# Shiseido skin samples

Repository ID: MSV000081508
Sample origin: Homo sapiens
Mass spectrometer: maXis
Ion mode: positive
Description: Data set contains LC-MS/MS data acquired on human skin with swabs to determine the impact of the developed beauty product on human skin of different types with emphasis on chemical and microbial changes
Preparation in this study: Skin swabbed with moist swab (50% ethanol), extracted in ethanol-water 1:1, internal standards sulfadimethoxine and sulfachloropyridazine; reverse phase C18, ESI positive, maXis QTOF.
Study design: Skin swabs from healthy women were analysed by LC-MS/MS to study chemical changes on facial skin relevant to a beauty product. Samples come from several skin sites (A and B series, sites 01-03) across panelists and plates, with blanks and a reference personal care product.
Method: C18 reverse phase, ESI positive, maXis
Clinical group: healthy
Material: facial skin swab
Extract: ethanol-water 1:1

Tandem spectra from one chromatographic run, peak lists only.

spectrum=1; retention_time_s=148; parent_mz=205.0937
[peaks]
134.978 | 1
139.052 | 1
145.019 | 1
152.061 | 1
155.146 | 1
161.066 | 13
163.031 | 1
169.917 | 1
172.103 | 1
174.071 | 2
181.036 | 1
183.038 | 1
183.078 | 24
184.071 | 1
184.085 | 1
187.036 | 1
189.042 | 4
205.091 | 100
//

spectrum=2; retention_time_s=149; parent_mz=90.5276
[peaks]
88.022 | 100
88.812 | 9
//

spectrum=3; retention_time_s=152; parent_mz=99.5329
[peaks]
79.018 | 34
87.006 | 17
88.025 | 100
91.028 | 13
97.029 | 63
97.915 | 4
//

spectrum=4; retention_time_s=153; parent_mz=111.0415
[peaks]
87.007 | 71
88.025 | 96
91.026 | 42
92.988 | 37
97.029 | 100
98.034 | 42
99.013 | 38
102.036 | 36
//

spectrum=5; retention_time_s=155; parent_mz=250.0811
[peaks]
87.044 | 15
99.990 | 21
107.051 | 23
115.037 | 12
133.065 | 12
159.024 | 12
184.058 | 46
185.907 | 16
191.941 | 17
193.060 | 41
194.913 | 14
198.931 | 12
203.913 | 29
222.040 | 14
227.961 | 12
230.932 | 15
241.068 | 13
250.077 | 100
//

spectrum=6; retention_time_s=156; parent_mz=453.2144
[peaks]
191.023 | 1
233.079 | 2
263.869 | 2
296.136 | 1
326.926 | 1
366.865 | 2
368.848 | 1
393.208 | 6
397.913 | 2
398.839 | 1
404.356 | 2
406.980 | 1
414.861 | 4
432.889 | 2
444.240 | 2
450.876 | 2
451.215 | 44
453.209 | 100
//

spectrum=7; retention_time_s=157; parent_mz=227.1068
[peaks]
172.934 | 4
182.934 | 4
183.079 | 10
184.964 | 6
184.989 | 3
185.962 | 4
187.020 | 3
189.047 | 5
189.123 | 1
191.944 | 4
202.983 | 3
203.061 | 1
205.092 | 4
207.984 | 4
208.987 | 4
227.104 | 100
//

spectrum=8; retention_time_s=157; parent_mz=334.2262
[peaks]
93.073 | 2
97.100 | 2
120.100 | 2
215.129 | 81
216.133 | 8
227.867 | 2
274.973 | 2
275.110 | 3
314.927 | 3
334.223 | 100
//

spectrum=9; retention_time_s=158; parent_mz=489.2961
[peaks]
89.061 | 36
133.086 | 100
177.111 | 82
178.114 | 31
189.116 | 49
221.135 | 48
228.896 | 31
239.148 | 83
251.157 | 31
283.172 | 49
290.909 | 34
336.985 | 39
339.200 | 39
356.805 | 33
391.968 | 31
410.834 | 33
443.843 | 32
483.897 | 31
//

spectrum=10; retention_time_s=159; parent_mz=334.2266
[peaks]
86.094 | 14
199.133 | 39
203.180 | 18
215.126 | 96
231.089 | 14
243.863 | 17
258.894 | 22
264.811 | 14
278.955 | 16
287.005 | 19
287.101 | 20
303.140 | 17
305.885 | 18
312.930 | 24
314.852 | 20
316.946 | 15
332.218 | 23
334.225 | 100
//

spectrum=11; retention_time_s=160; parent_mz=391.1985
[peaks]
125.057 | 8
259.873 | 5
274.957 | 6
292.900 | 10
311.720 | 6
318.873 | 15
325.706 | 6
342.164 | 5
352.216 | 7
352.866 | 6
353.950 | 5
370.882 | 9
377.129 | 5
378.932 | 6
388.891 | 10
388.926 | 5
389.256 | 17
391.193 | 100
//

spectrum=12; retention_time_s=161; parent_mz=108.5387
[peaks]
90.947 | 34
98.513 | 100
104.034 | 39
//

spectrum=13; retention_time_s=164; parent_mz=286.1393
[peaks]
92.051 | 6
93.048 | 4
108.045 | 14
152.062 | 6
156.011 | 56
157.012 | 7
161.065 | 4
167.064 | 12
174.072 | 14
183.075 | 7
189.043 | 5
189.079 | 18
211.088 | 13
215.886 | 4
218.104 | 9
233.072 | 9
277.089 | 5
286.135 | 100
//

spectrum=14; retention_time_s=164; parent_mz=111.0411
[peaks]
78.004 | 65
87.006 | 97
88.025 | 42
92.984 | 24
97.029 | 61
99.017 | 100
//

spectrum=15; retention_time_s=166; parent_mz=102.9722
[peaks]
84.960 | 100
85.009 | 4
85.028 | 11
97.028 | 12
100.032 | 12
102.968 | 9
//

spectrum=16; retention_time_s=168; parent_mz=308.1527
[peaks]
167.068 | 13
189.084 | 12
196.087 | 10
198.082 | 5
207.052 | 6
211.088 | 10
212.092 | 4
217.083 | 5
218.104 | 6
220.096 | 5
233.071 | 9
233.104 | 11
240.899 | 9
252.903 | 4
254.873 | 9
286.136 | 8
287.141 | 6
308.148 | 100
//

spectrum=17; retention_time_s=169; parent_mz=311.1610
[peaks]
87.046 | 6
133.085 | 7
181.049 | 9
189.117 | 9
203.908 | 7
239.159 | 6
254.908 | 7
256.895 | 9
258.903 | 12
276.914 | 25
276.950 | 7
286.906 | 6
290.087 | 7
294.922 | 28
301.145 | 6
308.924 | 8
309.167 | 12
311.158 | 100
//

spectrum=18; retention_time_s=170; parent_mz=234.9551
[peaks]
89.061 | 10
101.061 | 10
165.944 | 8
168.917 | 8
169.067 | 8
173.009 | 6
180.920 | 9
189.041 | 10
198.930 | 25
198.952 | 9
207.054 | 13
208.055 | 6
209.034 | 9
211.998 | 6
216.998 | 10
219.049 | 7
219.090 | 9
234.951 | 100
//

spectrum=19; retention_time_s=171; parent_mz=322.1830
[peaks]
89.063 | 100
90.062 | 26
101.060 | 90
133.089 | 62
138.058 | 34
167.052 | 29
178.064 | 27
193.951 | 32
217.102 | 26
251.009 | 23
259.097 | 27
269.166 | 24
269.921 | 28
273.126 | 41
305.156 | 47
316.130 | 24
317.159 | 54
317.955 | 27
//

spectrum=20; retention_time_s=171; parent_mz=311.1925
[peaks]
89.060 | 66
133.087 | 100
145.087 | 16
151.101 | 13
157.078 | 13
163.081 | 16
181.046 | 18
184.047 | 22
189.115 | 18
221.134 | 13
233.902 | 21
239.150 | 19
276.916 | 52
283.176 | 17
290.901 | 34
294.920 | 38
295.178 | 23
300.905 | 14
//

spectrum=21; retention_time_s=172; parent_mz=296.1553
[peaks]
141.062 | 2
176.087 | 2
181.048 | 4
183.079 | 2
193.066 | 5
206.143 | 2
219.079 | 4
220.109 | 2
249.114 | 3
263.109 | 3
266.964 | 2
276.089 | 2
276.908 | 2
277.046 | 2
286.164 | 2
293.199 | 2
294.154 | 8
296.153 | 100
//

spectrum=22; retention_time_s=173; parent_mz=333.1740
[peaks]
158.995 | 4
203.114 | 5
234.947 | 3
237.026 | 5
241.024 | 4
245.087 | 6
270.989 | 4
278.913 | 4
296.928 | 4
297.893 | 4
312.120 | 7
312.930 | 11
313.108 | 5
316.842 | 4
330.669 | 5
331.156 | 6
331.656 | 4
333.170 | 100
//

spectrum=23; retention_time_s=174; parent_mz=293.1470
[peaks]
124.121 | 8
161.060 | 5
207.052 | 5
227.106 | 6
229.017 | 6
230.038 | 5
233.072 | 5
243.015 | 5
249.117 | 11
251.915 | 9
262.054 | 6
262.930 | 6
271.133 | 22
276.931 | 5
277.101 | 10
280.926 | 5
283.950 | 5
293.143 | 100
//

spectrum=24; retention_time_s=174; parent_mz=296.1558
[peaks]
89.073 | 28
151.040 | 29
167.073 | 16
177.107 | 18
194.908 | 24
205.088 | 28
212.918 | 21
243.058 | 31
243.867 | 26
249.115 | 16
249.907 | 25
250.934 | 21
254.956 | 23
269.073 | 27
279.243 | 21
288.067 | 21
294.139 | 31
296.152 | 100
//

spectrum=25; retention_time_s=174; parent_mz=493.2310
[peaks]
137.077 | 2
174.135 | 2
224.034 | 1
232.936 | 2
291.917 | 2
293.863 | 2
329.821 | 2
364.331 | 2
367.872 | 2
412.833 | 1
435.220 | 13
436.221 | 1
436.837 | 1
454.878 | 2
459.482 | 1
475.365 | 2
480.795 | 2
493.226 | 100
//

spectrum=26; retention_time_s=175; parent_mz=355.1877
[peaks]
99.044 | 1
121.092 | 1
137.061 | 1
172.095 | 1
198.086 | 1
233.070 | 1
244.124 | 1
274.876 | 1
308.907 | 1
309.147 | 1
330.395 | 1
330.664 | 1
331.164 | 1
332.165 | 1
338.388 | 1
352.676 | 2
353.175 | 8
355.183 | 100
//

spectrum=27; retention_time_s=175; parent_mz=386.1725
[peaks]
207.053 | 4
233.063 | 4
237.062 | 4
290.899 | 4
299.145 | 4
307.105 | 5
308.114 | 5
314.840 | 4
317.936 | 4
334.858 | 7
355.189 | 7
359.152 | 4
363.165 | 100
363.667 | 28
364.169 | 6
365.665 | 4
368.885 | 5
370.885 | 7
//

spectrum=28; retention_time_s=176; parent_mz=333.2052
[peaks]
89.060 | 100
90.062 | 28
101.065 | 67
107.071 | 38
133.087 | 75
145.088 | 50
177.114 | 27
181.058 | 24
195.123 | 36
231.121 | 31
265.887 | 38
283.172 | 35
290.898 | 25
291.908 | 49
294.918 | 78
298.288 | 28
314.952 | 25
330.907 | 38
//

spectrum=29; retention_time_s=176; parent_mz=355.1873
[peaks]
89.052 | 3
133.086 | 4
155.053 | 3
215.129 | 7
250.105 | 3
256.844 | 3
263.125 | 3
266.972 | 4
267.077 | 3
290.899 | 4
297.036 | 3
308.919 | 6
310.907 | 3
330.925 | 3
334.136 | 5
352.690 | 5
353.171 | 5
355.185 | 100
//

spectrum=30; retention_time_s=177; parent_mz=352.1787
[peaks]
174.072 | 5
191.040 | 9
211.092 | 10
233.105 | 6
233.128 | 8
251.083 | 5
302.955 | 5
304.112 | 6
318.171 | 15
318.664 | 8
326.651 | 14
327.148 | 15
327.201 | 6
328.156 | 6
330.153 | 5
330.665 | 11
333.888 | 6
352.177 | 100
//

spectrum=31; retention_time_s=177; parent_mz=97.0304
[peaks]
79.008 | 100
//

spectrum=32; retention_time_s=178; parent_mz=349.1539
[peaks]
121.104 | 11
140.142 | 11
193.949 | 12
227.083 | 11
229.142 | 29
233.071 | 53
251.083 | 16
254.910 | 12
277.095 | 15
290.901 | 12
296.871 | 11
307.216 | 13
308.907 | 12
321.131 | 14
322.132 | 12
326.147 | 100
327.105 | 9
327.143 | 11
//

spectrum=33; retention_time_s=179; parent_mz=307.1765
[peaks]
89.060 | 36
101.019 | 19
133.090 | 26
159.110 | 27
193.114 | 16
207.085 | 28
230.965 | 26
237.037 | 22
240.147 | 24
246.999 | 16
260.908 | 25
262.918 | 23
269.062 | 15
277.075 | 17
290.898 | 16
299.901 | 17
303.192 | 18
305.155 | 100
//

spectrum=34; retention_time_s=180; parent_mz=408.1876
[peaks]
167.079 | 10
232.933 | 11
233.070 | 12
241.942 | 18
263.077 | 8
297.837 | 10
307.102 | 12
315.883 | 10
341.149 | 19
351.876 | 9
360.376 | 13
368.893 | 9
385.175 | 100
385.679 | 30
386.180 | 11
386.677 | 13
388.892 | 21
400.180 | 12
//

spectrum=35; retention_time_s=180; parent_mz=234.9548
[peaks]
145.016 | 7
184.947 | 7
191.018 | 6
193.947 | 9
198.932 | 19
202.951 | 8
205.945 | 8
206.943 | 8
207.056 | 5
209.078 | 10
216.948 | 23
218.937 | 5
219.064 | 11
225.061 | 8
233.069 | 8
234.953 | 100
//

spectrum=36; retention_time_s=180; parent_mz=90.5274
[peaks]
79.016 | 50
88.020 | 100
88.041 | 6
//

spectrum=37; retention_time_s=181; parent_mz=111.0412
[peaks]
88.025 | 98
97.028 | 23
100.033 | 100
109.041 | 45
//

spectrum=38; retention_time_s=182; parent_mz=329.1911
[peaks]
89.062 | 100
133.087 | 67
168.104 | 21
177.114 | 34
199.096 | 17
214.139 | 17
224.972 | 16
269.917 | 20
275.857 | 19
283.178 | 34
292.055 | 15
292.894 | 16
294.920 | 21
295.912 | 20
298.098 | 16
312.928 | 53
318.928 | 15
327.202 | 33
//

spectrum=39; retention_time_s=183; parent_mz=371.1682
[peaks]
100.993 | 10
163.028 | 10
189.040 | 22
190.048 | 11
207.048 | 14
233.067 | 22
251.076 | 15
259.076 | 9
277.100 | 12
329.137 | 12
348.163 | 100
348.663 | 22
348.876 | 10
350.092 | 9
350.887 | 10
351.883 | 10
359.877 | 14
371.172 | 16
//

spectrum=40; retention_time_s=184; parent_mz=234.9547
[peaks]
132.880 | 35
133.144 | 22
189.049 | 36
191.029 | 29
191.065 | 37
198.925 | 34
199.071 | 21
199.938 | 48
202.046 | 12
203.994 | 35
206.997 | 35
209.072 | 100
216.940 | 43
219.014 | 29
225.057 | 19
//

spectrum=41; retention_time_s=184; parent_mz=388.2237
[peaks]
133.090 | 44
177.019 | 47
296.336 | 34
298.845 | 40
305.853 | 34
310.913 | 65
314.853 | 36
316.853 | 100
323.114 | 34
332.856 | 64
334.856 | 32
338.412 | 35
342.108 | 44
349.181 | 63
352.876 | 36
370.881 | 45
372.876 | 42
372.915 | 54
//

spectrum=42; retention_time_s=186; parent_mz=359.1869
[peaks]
89.061 | 3
133.086 | 6
177.109 | 4
189.040 | 2
196.088 | 6
210.117 | 4
232.127 | 3
233.071 | 5
251.075 | 4
262.119 | 3
262.916 | 3
277.094 | 8
331.209 | 3
337.168 | 10
337.669 | 3
351.203 | 5
351.703 | 3
359.183 | 100
//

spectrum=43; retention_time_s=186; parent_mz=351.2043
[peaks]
88.048 | 14
89.061 | 100
89.079 | 14
131.068 | 17
133.087 | 66
134.137 | 18
166.098 | 27
177.113 | 78
188.104 | 20
221.142 | 35
239.146 | 34
280.989 | 17
283.175 | 18
284.174 | 20
292.912 | 15
298.191 | 14
327.207 | 18
349.182 | 35
//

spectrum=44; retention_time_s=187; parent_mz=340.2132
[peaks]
87.049 | 18
89.059 | 100
97.029 | 21
117.095 | 18
133.086 | 80
161.119 | 23
177.109 | 45
195.123 | 17
227.061 | 21
239.139 | 23
252.919 | 23
259.150 | 26
268.870 | 21
272.884 | 20
283.170 | 20
311.129 | 21
319.007 | 18
338.209 | 24
//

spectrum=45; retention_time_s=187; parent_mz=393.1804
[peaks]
145.021 | 14
189.045 | 32
201.125 | 18
207.053 | 16
220.105 | 16
233.068 | 28
277.109 | 20
285.077 | 17
289.836 | 16
303.113 | 28
348.142 | 14
359.687 | 18
370.176 | 100
370.676 | 30
373.892 | 14
374.242 | 15
390.897 | 27
391.179 | 17
//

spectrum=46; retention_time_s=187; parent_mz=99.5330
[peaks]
78.001 | 32
79.017 | 92
80.994 | 43
87.003 | 8
88.005 | 33
88.027 | 100
91.030 | 43
97.029 | 62
97.078 | 11
//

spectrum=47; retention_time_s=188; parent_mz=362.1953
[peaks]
80.056 | 7
87.048 | 13
89.060 | 97
107.071 | 7
131.071 | 11
133.087 | 100
133.130 | 8
155.098 | 16
175.097 | 8
176.107 | 6
177.114 | 56
178.111 | 11
199.127 | 13
221.138 | 12
283.176 | 15
327.205 | 8
352.400 | 6
362.195 | 8
//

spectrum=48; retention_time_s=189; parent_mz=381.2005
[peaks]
89.060 | 7
133.087 | 7
166.092 | 3
177.112 | 4
188.105 | 3
189.042 | 3
196.086 | 3
210.116 | 3
218.099 | 3
232.128 | 3
233.070 | 5
240.112 | 4
251.080 | 3
277.100 | 3
359.186 | 6
373.214 | 7
373.715 | 3
381.196 | 100
//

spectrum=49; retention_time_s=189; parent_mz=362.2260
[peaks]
89.061 | 86
124.083 | 7
131.067 | 4
132.075 | 7
133.087 | 100
134.091 | 16
135.099 | 4
146.098 | 6
155.096 | 6
164.106 | 5
168.105 | 4
177.114 | 45
199.127 | 10
221.139 | 18
239.146 | 4
243.161 | 4
283.178 | 17
327.209 | 8
//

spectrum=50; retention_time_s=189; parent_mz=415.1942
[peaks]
189.045 | 7
207.059 | 12
225.065 | 4
233.070 | 35
251.080 | 29
277.095 | 27
321.123 | 9
326.145 | 4
347.140 | 4
368.873 | 5
370.172 | 6
381.197 | 12
381.696 | 12
382.200 | 4
384.212 | 4
392.190 | 100
392.688 | 30
393.185 | 18
//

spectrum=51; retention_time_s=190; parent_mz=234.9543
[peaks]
99.987 | 9
174.935 | 12
181.035 | 8
181.086 | 10
189.043 | 9
193.946 | 19
198.936 | 18
200.943 | 11
202.948 | 8
204.177 | 8
211.960 | 8
212.081 | 15
212.981 | 11
216.942 | 35
216.975 | 9
217.093 | 9
219.060 | 30
234.951 | 100
//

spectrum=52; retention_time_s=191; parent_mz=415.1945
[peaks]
207.050 | 25
233.074 | 24
277.097 | 27
299.891 | 23
329.880 | 30
330.052 | 26
348.659 | 23
350.874 | 45
359.883 | 29
360.860 | 25
381.198 | 23
382.200 | 33
383.182 | 29
392.185 | 100
392.686 | 44
393.192 | 32
394.712 | 24
400.166 | 26
//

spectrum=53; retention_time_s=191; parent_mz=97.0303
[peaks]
85.894 | 100
//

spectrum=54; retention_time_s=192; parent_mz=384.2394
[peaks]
87.046 | 5
89.061 | 77
102.068 | 15
115.076 | 6
131.071 | 6
133.086 | 100
134.091 | 12
146.099 | 4
151.096 | 4
164.105 | 14
177.112 | 45
178.115 | 5
195.123 | 4
199.126 | 17
221.138 | 22
243.152 | 6
283.175 | 8
327.206 | 5
//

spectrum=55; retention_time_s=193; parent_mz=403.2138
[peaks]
89.062 | 4
133.087 | 13
166.090 | 4
177.111 | 6
188.105 | 5
189.045 | 6
218.099 | 3
232.130 | 4
233.070 | 5
240.113 | 4
262.127 | 3
277.100 | 4
284.140 | 3
381.193 | 8
381.692 | 3
395.225 | 11
395.730 | 3
403.209 | 100
//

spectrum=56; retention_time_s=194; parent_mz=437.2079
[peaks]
189.039 | 6
207.055 | 13
233.068 | 17
251.080 | 19
277.098 | 20
303.111 | 11
321.124 | 5
326.148 | 5
370.674 | 5
392.189 | 9
392.683 | 4
403.208 | 9
403.707 | 11
406.217 | 7
414.199 | 100
414.702 | 33
415.202 | 13
416.196 | 4
//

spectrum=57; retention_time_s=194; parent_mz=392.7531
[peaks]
89.061 | 96
90.064 | 18
133.087 | 100
151.071 | 11
155.100 | 10
177.113 | 55
188.103 | 19
221.140 | 25
239.151 | 17
255.053 | 10
309.326 | 10
327.198 | 16
338.882 | 11
354.884 | 10
372.888 | 16
384.243 | 13
390.890 | 14
391.214 | 17
//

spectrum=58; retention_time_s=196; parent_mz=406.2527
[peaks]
89.060 | 79
90.065 | 6
102.068 | 6
133.087 | 100
134.090 | 8
146.096 | 4
164.108 | 5
175.096 | 11
177.113 | 74
178.113 | 6
199.121 | 5
221.144 | 14
239.148 | 6
265.168 | 6
274.860 | 4
283.175 | 9
284.191 | 4
327.201 | 5
//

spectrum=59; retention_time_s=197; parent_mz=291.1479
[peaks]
110.048 | 8
189.046 | 27
196.082 | 20
204.083 | 7
207.050 | 11
218.101 | 12
223.057 | 8
225.061 | 12
233.072 | 11
233.917 | 10
240.114 | 24
251.078 | 18
277.102 | 20
280.218 | 8
281.096 | 9
284.147 | 9
286.139 | 10
291.144 | 100
//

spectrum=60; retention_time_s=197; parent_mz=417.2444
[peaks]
89.061 | 80
133.087 | 100
166.089 | 27
168.119 | 15
175.092 | 16
177.115 | 68
210.119 | 27
233.084 | 13
239.146 | 15
283.178 | 17
287.347 | 14
322.074 | 14
350.895 | 13
358.054 | 13
374.086 | 16
375.891 | 16
390.084 | 13
399.373 | 13
//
